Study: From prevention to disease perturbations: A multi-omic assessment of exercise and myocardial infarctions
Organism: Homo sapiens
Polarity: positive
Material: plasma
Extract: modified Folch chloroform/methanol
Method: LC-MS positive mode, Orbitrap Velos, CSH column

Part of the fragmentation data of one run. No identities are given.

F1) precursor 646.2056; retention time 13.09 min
356.9503 412
358.0153 212
359.0553 233
373.1770 215
581.1632 179
596.2105 235
597.0831 999
610.9801 214
628.4959 172
629.4956 254

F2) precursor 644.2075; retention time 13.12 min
355.1906 147
356.0254 165
357.0979 314
371.2161 143
372.0620 163
373.1571 250
447.1762 274
595.2197 999
609.2436 132
627.5217 149

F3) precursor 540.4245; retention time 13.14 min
270.2479 999
297.1429 103
540.4235 111

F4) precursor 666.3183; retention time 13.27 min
402.9647 95
444.9981 154
462.9352 290
504.3610 125
505.0671 476
546.3212 97
547.1923 488
610.3722 94
648.6530 384
649.3049 999

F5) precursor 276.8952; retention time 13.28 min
119.0185 44
171.1000 205
203.1304 91
217.0576 70
218.1349 999
219.1852 343
221.1772 158
235.2187 129
241.2616 73
259.1802 229

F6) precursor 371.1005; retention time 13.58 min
149.0448 68
266.9988 999
268.9779 40
281.0509 128
285.0094 926
299.0615 54
339.0378 47
355.0697 989

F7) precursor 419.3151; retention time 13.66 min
71.0692 74
85.0603 201
127.1305 625
141.1501 30
148.9593 205
261.0403 57
275.0700 999
289.1189 34
293.0668 257

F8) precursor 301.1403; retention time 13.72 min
240.1309 119
243.2160 62
245.1934 253
255.2159 88
259.0266 68
272.3060 103
273.1976 59
282.3354 163
283.1992 300
301.1364 999

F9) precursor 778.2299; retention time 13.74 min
281.1166 141
371.1213 149
428.9946 142
431.1080 190
447.0928 167
503.1158 211
505.0787 276
696.4936 364
742.2069 185
743.1318 999

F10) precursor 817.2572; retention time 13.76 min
184.1614 122
496.3322 204
695.5469 453
696.4825 999
697.5286 675
732.3973 115
757.3564 120
758.4403 122
798.4287 249
799.5866 659

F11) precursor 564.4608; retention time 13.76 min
221.1179 103
265.1445 116
270.2795 790
271.2828 118
508.4008 100
509.4035 29
546.4537 37
564.4628 999

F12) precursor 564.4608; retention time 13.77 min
265.3349 86
270.3139 999
508.3940 229
546.4500 140

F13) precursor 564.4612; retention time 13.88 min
265.1100 89
270.2716 999
508.3619 226
546.4124 134

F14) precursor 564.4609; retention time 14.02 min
265.1861 74
270.2956 938
476.1230 39
507.6105 146
508.4331 999
536.4985 40
546.5112 223

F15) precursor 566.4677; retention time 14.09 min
265.1441 107
266.1475 85
270.2796 735
271.2827 810
272.2860 78
508.3973 184
509.4030 568
510.4064 120
547.4567 95
566.4690 999

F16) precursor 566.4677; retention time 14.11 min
265.2124 55
266.2090 42
271.2684 637
272.2513 54
508.5769 310
509.3987 999
510.3607 181
537.4396 47
547.4485 244
548.4462 53

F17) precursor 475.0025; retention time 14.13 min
115.8812 33
157.0620 34
185.1818 37
210.8673 34
213.7958 33
244.0740 67
257.8561 36
266.7968 35
458.9703 103
475.0020 999

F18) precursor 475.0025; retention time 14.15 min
414.2407 198
415.1374 464
416.3091 218
417.0199 319
418.3473 221
419.2751 514
456.2343 226
457.2936 999
458.3776 193
466.2908 193

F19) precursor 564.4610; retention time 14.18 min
265.1989 82
270.2703 999
507.4274 130
508.4048 867
536.4506 35
546.4225 230

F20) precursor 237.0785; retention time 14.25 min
104.0510 953
105.0345 69
172.1834 80
177.0306 214
195.1161 50
196.0132 81
207.1120 57
218.2054 162
219.1656 999
223.1617 64

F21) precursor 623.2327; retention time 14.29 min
183.0663 164
209.0213 177
239.2804 261
313.2375 999
337.2528 260
367.2562 270
533.5229 318
563.1973 141
567.2558 469
605.4030 229

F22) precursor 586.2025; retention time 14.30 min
237.0793 660
238.0798 435
239.0760 999
240.0769 223
241.0725 169
270.2800 37
312.0974 34
313.0957 72
315.0936 30

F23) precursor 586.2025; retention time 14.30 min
237.0193 111
238.0357 85
239.0106 178
240.0071 59
241.0145 42
373.0869 39
535.2325 40
536.2076 295
537.0796 999

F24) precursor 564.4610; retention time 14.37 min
265.1784 126
270.2557 999
507.4368 34
508.4088 343
546.4611 199

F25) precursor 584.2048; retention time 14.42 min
237.0791 999
238.0796 299
239.0756 525
311.0978 68
313.0952 55

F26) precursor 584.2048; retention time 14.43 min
237.0077 218
238.0297 94
239.0264 157
371.1475 41
373.0713 40
533.9708 100
535.0706 999
567.4780 39

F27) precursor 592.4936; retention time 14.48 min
298.3131 999
299.3022 33
321.2269 249
382.2999 50
574.5109 429
575.4711 36

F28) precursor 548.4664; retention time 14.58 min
219.1733 186
270.2641 999
305.1448 85
492.3535 91
530.3434 44

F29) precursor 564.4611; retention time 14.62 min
237.1560 48
265.1588 108
270.2585 999
507.4321 116
508.3641 740
536.4592 44
546.4115 272

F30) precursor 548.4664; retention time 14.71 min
219.2150 192
270.3081 999
305.1926 81
492.4640 111
530.4296 57
